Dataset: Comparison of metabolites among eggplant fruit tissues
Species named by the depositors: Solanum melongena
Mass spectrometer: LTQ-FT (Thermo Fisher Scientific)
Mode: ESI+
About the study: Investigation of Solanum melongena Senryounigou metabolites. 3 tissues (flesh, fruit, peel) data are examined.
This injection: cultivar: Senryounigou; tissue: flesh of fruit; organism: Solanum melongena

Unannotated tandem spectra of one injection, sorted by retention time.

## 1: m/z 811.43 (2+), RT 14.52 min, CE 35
> 666.53	11
> 679.84	36
> 680.55	36
> 722.35	11
> 736.64	100
> 737.57	23
> 788.61	11
> 1164.56	19
> 1165.63	13
> 1221.71	11

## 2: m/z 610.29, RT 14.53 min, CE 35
> 195.12	16
> 365.29	11
> 368.31	9
> 397.26	100
> 398.35	25
> 436.23	12
> 448.25	87
> 449.22	25
> 577.31	21
> 578.35	9

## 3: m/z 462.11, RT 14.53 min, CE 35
> 163.08	8
> 228.07	30
> 229.15	4
> 270.10	35
> 271.14	4
> 288.12	10
> 416.15	9
> 426.19	6
> 444.13	100
> 445.21	16

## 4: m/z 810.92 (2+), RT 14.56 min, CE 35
> 666.62	23
> 679.85	58
> 680.63	63
> 722.34	19
> 736.37	91
> 737.11	100
> 788.61	19
> 793.31	16
> 1164.62	35
> 1165.69	20

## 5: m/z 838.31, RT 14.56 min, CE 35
> 321.17	32
> 339.08	39
> 460.28	5
> 478.18	6
> 496.19	14
> 514.22	100
> 515.13	20
> 663.25	5
> 771.80	4
> 820.15	16

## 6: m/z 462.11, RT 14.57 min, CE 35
> 163.12	8
> 190.30	4
> 228.10	37
> 270.10	33
> 271.16	6
> 288.15	11
> 416.16	9
> 426.18	7
> 444.13	100
> 445.12	22

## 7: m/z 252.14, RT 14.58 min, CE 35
> 89.12	12
> 114.17	6
> 115.08	5
> 163.12	10
> 192.15	8
> 234.20	100
> 235.18	16

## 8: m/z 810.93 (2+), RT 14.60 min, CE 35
> 666.15	18
> 680.14	54
> 681.12	11
> 722.62	12
> 736.63	100
> 737.57	18
> 788.16	19
> 1164.60	16
> 1165.65	13
> 1221.62	8

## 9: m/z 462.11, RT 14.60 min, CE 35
> 163.18	9
> 228.16	31
> 229.16	4
> 270.04	35
> 271.14	6
> 288.19	11
> 416.14	11
> 426.13	7
> 444.17	100
> 445.19	19

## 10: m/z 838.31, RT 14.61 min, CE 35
> 320.95	13
> 339.06	27
> 514.33	100
> 515.45	10
> 629.23	10
> 677.41	11
> 680.29	11
> 764.61	8
> 820.30	21
> 821.17	13

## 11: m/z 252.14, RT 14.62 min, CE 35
> 89.12	16
> 114.15	6
> 115.13	5
> 163.10	10
> 192.22	7
> 234.16	100
> 235.15	14

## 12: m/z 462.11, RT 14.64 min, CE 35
> 163.08	8
> 165.08	3
> 228.08	35
> 270.05	35
> 271.09	4
> 288.11	12
> 416.10	12
> 426.15	7
> 444.16	100
> 445.13	19

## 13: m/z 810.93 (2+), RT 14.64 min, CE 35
> 666.11	17
> 680.09	58
> 681.11	13
> 722.69	15
> 736.63	100
> 737.57	23
> 788.19	21
> 1065.47	9
> 1164.58	18
> 1165.60	14

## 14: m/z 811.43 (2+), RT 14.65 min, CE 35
> 666.13	16
> 680.09	57
> 681.04	13
> 722.66	15
> 736.64	100
> 737.59	19
> 787.87	11
> 1164.59	18
> 1165.59	11
> 1221.55	10

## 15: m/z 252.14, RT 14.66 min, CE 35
> 89.06	13
> 114.10	6
> 115.20	3
> 163.08	10
> 192.16	7
> 234.18	100
> 235.19	14

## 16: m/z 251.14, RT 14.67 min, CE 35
> 89.10	14
> 114.15	5
> 115.13	3
> 163.05	9
> 192.25	8
> 234.15	100
> 235.25	18

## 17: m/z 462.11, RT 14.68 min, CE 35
> 163.16	5
> 190.14	4
> 228.07	34
> 270.13	36
> 271.18	5
> 288.09	11
> 416.13	12
> 426.20	9
> 444.14	100
> 445.13	22

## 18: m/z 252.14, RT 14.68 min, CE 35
> 89.20	14
> 114.14	6
> 115.14	3
> 163.12	9
> 192.15	6
> 234.16	100
> 235.19	12

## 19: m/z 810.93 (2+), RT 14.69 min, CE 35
> 665.83	17
> 666.55	16
> 679.85	59
> 680.56	60
> 723.13	13
> 736.38	82
> 737.07	100
> 788.16	34
> 1164.58	33
> 1221.65	13

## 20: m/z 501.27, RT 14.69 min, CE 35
> 234.20	8
> 251.22	100

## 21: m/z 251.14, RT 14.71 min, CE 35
> 89.15	13
> 114.15	6
> 115.21	4
> 163.18	9
> 192.17	7
> 234.19	100
> 235.18	14

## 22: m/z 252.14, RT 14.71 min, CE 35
> 89.11	14
> 114.20	6
> 115.06	4
> 163.01	8
> 192.23	8
> 234.12	100
> 235.24	15

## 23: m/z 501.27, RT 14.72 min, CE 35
> 234.15	9
> 251.22	100

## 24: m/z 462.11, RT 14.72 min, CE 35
> 163.07	8
> 228.06	34
> 229.05	4
> 270.10	37
> 271.18	5
> 288.11	12
> 416.11	14
> 426.19	8
> 444.19	100
> 445.23	22

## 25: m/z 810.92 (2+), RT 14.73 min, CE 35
> 666.14	16
> 679.82	36
> 680.57	34
> 722.64	14
> 736.64	100
> 737.63	19
> 787.84	9
> 788.56	13
> 1164.65	16
> 1165.69	10

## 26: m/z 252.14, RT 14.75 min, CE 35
> 89.11	14
> 114.08	5
> 115.10	3
> 163.08	8
> 192.21	7
> 234.19	100
> 235.23	14

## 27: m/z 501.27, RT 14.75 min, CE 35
> 234.17	9
> 251.18	100

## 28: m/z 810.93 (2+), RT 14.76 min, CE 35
> 666.10	20
> 679.82	32
> 680.52	32
> 722.57	16
> 736.65	100
> 737.46	24
> 788.23	13
> 1065.51	11
> 1164.57	19
> 1165.66	12

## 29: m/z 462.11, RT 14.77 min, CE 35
> 163.14	6
> 228.04	34
> 270.15	34
> 271.17	7
> 288.19	10
> 414.23	8
> 416.21	11
> 426.12	7
> 444.11	100
> 445.25	20

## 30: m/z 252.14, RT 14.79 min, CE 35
> 89.17	13
> 114.07	5
> 115.11	3
> 163.03	8
> 192.16	7
> 234.17	100
> 235.21	13

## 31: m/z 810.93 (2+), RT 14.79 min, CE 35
> 665.84	10
> 666.52	9
> 680.13	64
> 722.45	9
> 723.17	12
> 736.63	100
> 737.57	13
> 788.16	16
> 1164.58	16
> 1165.60	11

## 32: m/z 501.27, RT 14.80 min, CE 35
> 162.99	7
> 251.18	100
> 252.36	12
> 468.65	4
> 469.80	6
> 481.71	13
> 482.47	9
> 483.43	8
> 484.63	8
> 491.43	5

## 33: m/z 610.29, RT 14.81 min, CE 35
> 195.12	16
> 236.32	8
> 365.26	12
> 368.36	11
> 397.23	99
> 398.26	27
> 436.31	15
> 448.31	100
> 449.34	28
> 577.33	22

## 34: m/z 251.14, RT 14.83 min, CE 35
> 89.10	15
> 114.18	5
> 115.12	4
> 163.06	8
> 192.15	7
> 234.16	100
> 235.22	15

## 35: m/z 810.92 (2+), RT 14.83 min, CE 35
> 666.12	28
> 679.87	60
> 680.55	55
> 722.65	27
> 736.41	100
> 737.04	100
> 788.19	39
> 793.37	15
> 1164.57	30
> 1165.66	21

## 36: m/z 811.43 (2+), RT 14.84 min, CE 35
> 666.16	14
> 680.13	49
> 681.13	9
> 722.62	14
> 736.67	100
> 737.71	17
> 788.17	15
> 793.60	9
> 1164.63	17
> 1165.59	10

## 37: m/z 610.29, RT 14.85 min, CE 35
> 195.11	15
> 236.25	8
> 365.23	9
> 368.15	12
> 397.26	100
> 398.29	26
> 436.20	13
> 448.28	91
> 449.25	24
> 577.28	22

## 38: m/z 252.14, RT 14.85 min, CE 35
> 89.17	15
> 114.18	6
> 115.10	4
> 163.12	9
> 192.15	9
> 234.19	100
> 235.28	16

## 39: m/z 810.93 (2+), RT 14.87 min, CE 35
> 666.16	25
> 680.20	100
> 722.62	23
> 736.40	89
> 737.11	84
> 788.12	21
> 793.12	14
> 1164.60	24
> 1165.63	19
> 1221.68	13

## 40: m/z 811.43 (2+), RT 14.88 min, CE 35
> 665.99	21
> 680.12	91
> 681.03	20
> 722.65	22
> 736.47	100
> 737.20	75
> 788.11	29
> 1065.47	14
> 1164.60	28
> 1165.61	21

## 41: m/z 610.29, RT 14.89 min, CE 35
> 195.11	14
> 236.28	8
> 365.22	12
> 397.26	100
> 398.31	26
> 436.07	15
> 448.30	91
> 449.30	27
> 577.31	24
> 578.43	8

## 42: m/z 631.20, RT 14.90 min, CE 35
> 307.23	55
> 469.19	100
> 496.88	14
> 525.19	13
> 565.07	13
> 566.13	19
> 593.50	24
> 613.31	53
> 614.44	12
> 615.29	12

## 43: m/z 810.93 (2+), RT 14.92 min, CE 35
> 666.06	18
> 680.06	67
> 681.05	10
> 722.61	17
> 736.62	100
> 737.59	26
> 788.15	20
> 1164.64	22
> 1165.66	12
> 1221.61	7

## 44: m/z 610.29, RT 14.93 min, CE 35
> 195.11	14
> 365.24	11
> 368.26	10
> 397.33	100
> 398.30	24
> 436.27	11
> 448.22	98
> 449.35	23
> 577.34	22
> 578.39	9

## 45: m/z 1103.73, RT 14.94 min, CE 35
> 485.27	15
> 486.19	16
> 647.37	16
> 665.32	100
> 666.38	41
> 892.52	17
> 1043.47	33
> 1044.49	21
> 1083.58	21
> 1084.58	17

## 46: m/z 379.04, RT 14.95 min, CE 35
> 309.97	100
> 311.00	13
> 311.97	26

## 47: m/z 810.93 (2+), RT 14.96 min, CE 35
> 666.17	20
> 680.15	60
> 681.07	14
> 722.72	17
> 736.62	100
> 737.63	22
> 788.17	17
> 1164.59	18
> 1165.62	14
> 1221.66	12

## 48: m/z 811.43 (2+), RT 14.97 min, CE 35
> 665.95	9
> 680.09	50
> 681.07	10
> 722.63	13
> 736.64	100
> 737.61	15
> 788.14	13
> 793.68	9
> 1164.59	17
> 1165.63	12

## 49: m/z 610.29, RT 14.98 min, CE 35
> 195.20	16
> 365.28	13
> 368.37	9
> 397.36	99
> 398.35	22
> 436.20	12
> 448.24	100
> 449.27	25
> 577.36	23
> 578.39	10

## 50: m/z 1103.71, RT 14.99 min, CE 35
> 485.31	11
> 486.29	13
> 647.39	18
> 665.36	100
> 666.35	24
> 667.54	12
> 892.40	13
> 1043.41	32
> 1044.54	22
> 1083.68	11

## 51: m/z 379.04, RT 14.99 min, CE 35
> 309.97	100
> 311.03	13
> 312.00	25

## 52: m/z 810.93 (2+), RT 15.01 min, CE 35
> 666.13	27
> 680.15	100
> 681.06	18
> 722.34	17
> 736.34	96
> 737.09	96
> 788.17	28
> 1164.51	30
> 1165.54	16
> 1221.62	15

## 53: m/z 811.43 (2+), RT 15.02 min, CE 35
> 665.97	14
> 680.10	59
> 681.06	15
> 722.65	19
> 736.65	100
> 737.65	25
> 788.11	16
> 1164.55	19
> 1165.46	13
> 1221.55	9

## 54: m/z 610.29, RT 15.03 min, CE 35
> 195.21	17
> 365.29	14
> 368.17	12
> 397.31	83
> 398.26	28
> 436.21	9
> 448.28	100
> 449.26	25
> 577.35	21
> 578.43	9

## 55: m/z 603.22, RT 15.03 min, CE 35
> 295.14	24
> 296.21	5
> 394.13	30
> 395.23	9
> 411.28	100
> 412.34	20
> 506.28	4
> 585.38	10
> 586.37	8
> 592.81	3

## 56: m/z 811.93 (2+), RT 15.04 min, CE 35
> 666.04	29
> 679.91	45
> 680.57	49
> 736.38	86
> 737.12	100
> 788.49	24
> 793.19	15
> 1065.50	14
> 1164.60	30
> 1165.59	21

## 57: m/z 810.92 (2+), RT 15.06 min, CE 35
> 666.10	14
> 680.06	57
> 681.02	12
> 722.56	19
> 736.66	100
> 737.58	19
> 788.15	22
> 1065.55	9
> 1164.56	18
> 1165.68	11

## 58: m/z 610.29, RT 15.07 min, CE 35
> 195.13	16
> 365.22	13
> 368.28	13
> 397.25	96
> 398.31	23
> 436.16	18
> 448.29	100
> 449.29	26
> 577.30	24
> 578.36	9

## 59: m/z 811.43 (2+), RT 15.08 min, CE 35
> 666.15	26
> 680.08	94
> 681.06	28
> 736.40	100
> 737.14	93
> 788.15	24
> 1065.57	16
> 1164.55	27
> 1165.63	16
> 1221.66	14

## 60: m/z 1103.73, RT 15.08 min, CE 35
> 485.38	14
> 647.20	16
> 665.36	100
> 666.40	23
> 667.45	11
> 892.47	17
> 1043.46	34
> 1044.60	16
> 1083.60	30
> 1084.65	12

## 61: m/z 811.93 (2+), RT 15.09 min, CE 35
> 666.14	19
> 680.10	84
> 680.99	16
> 722.69	19
> 736.37	82
> 737.09	100
> 788.15	27
> 1065.60	13
> 1164.61	23
> 1165.63	16

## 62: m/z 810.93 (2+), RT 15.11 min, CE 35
> 666.11	20
> 679.83	42
> 680.56	39
> 722.55	16
> 736.57	100
> 737.54	21
> 788.13	20
> 1065.59	11
> 1164.60	25
> 1165.63	15

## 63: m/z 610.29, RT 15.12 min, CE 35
> 195.13	14
> 236.24	11
> 365.29	12
> 368.35	12
> 397.21	97
> 398.26	22
> 436.28	12
> 448.25	100
> 449.28	22
> 577.33	19

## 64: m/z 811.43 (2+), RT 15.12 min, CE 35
> 666.07	25
> 679.86	50
> 680.54	46
> 723.32	16
> 736.39	80
> 737.11	100
> 788.26	20
> 1164.58	28
> 1165.69	14
> 1221.63	13

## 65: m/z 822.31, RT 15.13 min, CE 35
> 321.18	22
> 339.25	42
> 480.18	15
> 498.19	100
> 681.00	16
> 718.76	24
> 764.30	14
> 794.17	16
> 803.93	29
> 805.10	31

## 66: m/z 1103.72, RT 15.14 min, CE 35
> 485.53	15
> 607.33	15
> 647.34	14
> 665.38	100
> 666.38	46
> 892.30	13
> 1043.63	27
> 1044.51	19
> 1083.67	22
> 1084.67	16

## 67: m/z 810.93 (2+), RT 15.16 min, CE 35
> 665.87	9
> 666.60	11
> 679.89	33
> 680.63	33
> 723.05	10
> 736.67	100
> 737.54	16
> 788.21	14
> 1164.61	19
> 1165.62	13

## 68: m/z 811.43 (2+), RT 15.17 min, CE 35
> 666.03	22
> 679.83	57
> 680.56	61
> 722.40	17
> 723.06	16
> 736.45	100
> 737.17	87
> 788.14	28
> 1164.60	32
> 1165.62	21

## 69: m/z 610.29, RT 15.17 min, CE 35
> 195.10	16
> 365.31	11
> 368.17	11
> 396.60	10
> 397.27	86
> 398.30	21
> 436.27	14
> 448.24	100
> 449.29	22
> 577.33	24

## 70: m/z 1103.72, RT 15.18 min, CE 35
> 485.37	10
> 607.36	12
> 647.36	18
> 665.30	100
> 666.42	27
> 892.44	15
> 1043.42	26
> 1044.44	18
> 1083.61	10
> 1084.68	12

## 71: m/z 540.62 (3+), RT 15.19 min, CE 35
> 486.29	5
> 491.56	14
> 497.75	6
> 509.80	18
> 518.36	4
> 525.98	7
> 679.85	6
> 736.38	100
> 737.07	93
> 738.00	9

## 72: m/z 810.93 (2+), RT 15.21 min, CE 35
> 666.11	28
> 680.06	73
> 681.02	21
> 722.64	24
> 736.38	83
> 737.08	100
> 788.11	24
> 1164.58	29
> 1165.66	17
> 1221.58	17

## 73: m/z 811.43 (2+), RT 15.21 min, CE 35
> 666.17	26
> 680.12	87
> 681.10	17
> 722.64	24
> 736.37	82
> 737.08	100
> 788.13	25
> 1065.49	16
> 1164.66	28
> 1165.62	20

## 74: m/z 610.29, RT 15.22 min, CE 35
> 195.13	15
> 365.26	14
> 368.43	8
> 397.27	94
> 398.31	27
> 436.29	12
> 448.24	100
> 449.24	26
> 577.30	20
> 578.44	9

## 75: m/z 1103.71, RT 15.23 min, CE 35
> 485.34	14
> 607.38	15
> 647.35	24
> 665.31	100
> 666.38	48
> 892.31	16
> 1043.46	42
> 1044.47	25
> 1083.64	21
> 1084.64	14

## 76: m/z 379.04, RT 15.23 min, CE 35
> 310.00	100
> 311.11	15
> 312.03	28

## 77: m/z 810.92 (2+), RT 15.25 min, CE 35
> 665.97	17
> 680.11	100
> 681.17	18
> 722.40	14
> 723.26	18
> 736.35	82
> 737.10	98
> 788.19	22
> 1164.58	26
> 1165.62	19

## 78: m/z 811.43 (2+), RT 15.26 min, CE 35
> 666.10	13
> 680.06	43
> 681.02	14
> 722.60	13
> 736.62	100
> 737.59	19
> 788.15	21
> 1065.50	8
> 1164.56	19
> 1165.67	13

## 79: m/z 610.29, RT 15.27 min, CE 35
> 195.20	17
> 365.31	12
> 368.31	12
> 396.58	13
> 397.31	98
> 398.32	23
> 436.25	13
> 448.29	100
> 449.31	23
> 577.26	23

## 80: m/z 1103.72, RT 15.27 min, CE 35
> 485.39	18
> 607.41	10
> 647.32	20
> 665.40	100
> 666.43	41
> 892.54	15
> 1043.43	34
> 1044.47	18
> 1083.67	26
> 1084.68	11

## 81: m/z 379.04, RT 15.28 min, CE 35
> 310.05	100
> 311.05	13
> 312.08	28

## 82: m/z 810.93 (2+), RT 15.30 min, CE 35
> 666.16	20
> 680.09	90
> 680.93	13
> 722.41	15
> 736.39	100
> 737.06	91
> 788.20	22
> 1065.56	13
> 1164.56	27
> 1165.58	15

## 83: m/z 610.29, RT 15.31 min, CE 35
> 195.19	15
> 365.30	12
> 368.38	7
> 397.26	100
> 398.33	20
> 436.23	11
> 448.25	94
> 449.29	21
> 577.30	22
> 578.34	9

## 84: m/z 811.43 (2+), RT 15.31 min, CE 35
> 666.16	17
> 680.06	60
> 681.01	16
> 722.69	17
> 736.61	100
> 737.55	17
> 788.59	9
> 1164.58	15
> 1165.56	10
> 1221.73	9

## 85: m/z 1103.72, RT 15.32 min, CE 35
> 485.33	13
> 486.33	14
> 647.37	25
> 665.35	100
> 666.36	47
> 892.43	12
> 1043.36	29
> 1044.50	24
> 1083.57	24
> 1084.63	16

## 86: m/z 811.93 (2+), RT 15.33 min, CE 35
> 666.14	19
> 680.09	93
> 681.04	21
> 722.97	16
> 736.40	86
> 737.12	100
> 788.55	15
> 793.26	16
> 1164.56	29
> 1165.60	19

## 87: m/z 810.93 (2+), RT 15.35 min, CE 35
> 666.14	27
> 680.04	94
> 681.01	22
> 722.40	20
> 736.38	85
> 737.10	100
> 788.16	22
> 1164.62	35
> 1165.59	18
> 1221.64	15

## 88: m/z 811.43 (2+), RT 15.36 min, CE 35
> 666.16	33
> 680.13	87
> 681.12	17
> 722.69	16
> 736.36	80
> 737.12	100
> 788.04	22
> 1065.53	12
> 1164.58	28
> 1165.58	21

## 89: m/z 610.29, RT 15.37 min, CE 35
> 195.12	16
> 236.17	6
> 365.23	11
> 368.38	9
> 397.24	100
> 398.31	23
> 436.22	10
> 448.26	90
> 449.23	23
> 577.32	26

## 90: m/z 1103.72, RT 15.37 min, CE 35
> 485.50	13
> 486.38	12
> 607.32	14
> 647.43	21
> 665.35	100
> 666.37	34
> 892.44	14
> 1043.49	47
> 1044.56	27
> 1083.66	23

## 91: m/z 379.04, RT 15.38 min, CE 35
> 309.99	100
> 311.02	15
> 312.00	29

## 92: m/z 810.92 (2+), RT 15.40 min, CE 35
> 666.16	20
> 679.85	36
> 680.59	32
> 722.67	15
> 736.63	100
> 737.58	20
> 788.15	18
> 1164.60	20
> 1165.60	13
> 1221.66	11

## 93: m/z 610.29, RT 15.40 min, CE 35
> 195.12	14
> 365.33	12
> 368.35	12
> 397.24	100
> 398.23	31
> 436.28	14
> 448.26	90
> 449.35	24
> 577.23	24
> 578.33	9

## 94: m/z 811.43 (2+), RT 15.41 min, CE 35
> 666.09	14
> 679.85	31
> 680.56	37
> 722.38	9
> 723.07	9
> 736.61	100
> 737.62	20
> 788.19	22
> 793.17	10
> 1164.63	16

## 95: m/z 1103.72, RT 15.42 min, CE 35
> 485.36	23
> 607.34	13
> 647.38	20
> 665.33	100
> 666.36	33
> 892.48	15
> 1043.43	37
> 1044.39	24
> 1083.64	18
> 1084.64	14

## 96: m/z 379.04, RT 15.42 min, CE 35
> 310.00	100
> 311.07	13
> 311.98	29

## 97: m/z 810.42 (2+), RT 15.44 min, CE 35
> 666.50	9
> 679.88	37
> 680.54	33
> 722.41	11
> 736.66	100
> 737.55	18
> 788.11	16
> 1164.56	20
> 1165.56	10
> 1221.68	10

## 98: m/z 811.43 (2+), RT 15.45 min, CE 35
> 666.12	17
> 679.83	36
> 680.58	31
> 722.64	20
> 736.61	100
> 737.58	21
> 788.22	18
> 1065.57	8
> 1164.63	19
> 1165.63	11

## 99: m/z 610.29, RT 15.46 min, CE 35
> 195.16	16
> 365.40	13
> 368.32	10
> 397.29	100
> 398.28	21
> 436.28	14
> 448.25	89
> 449.38	20
> 577.34	20
> 578.32	9

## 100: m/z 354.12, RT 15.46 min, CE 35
> 162.10	100
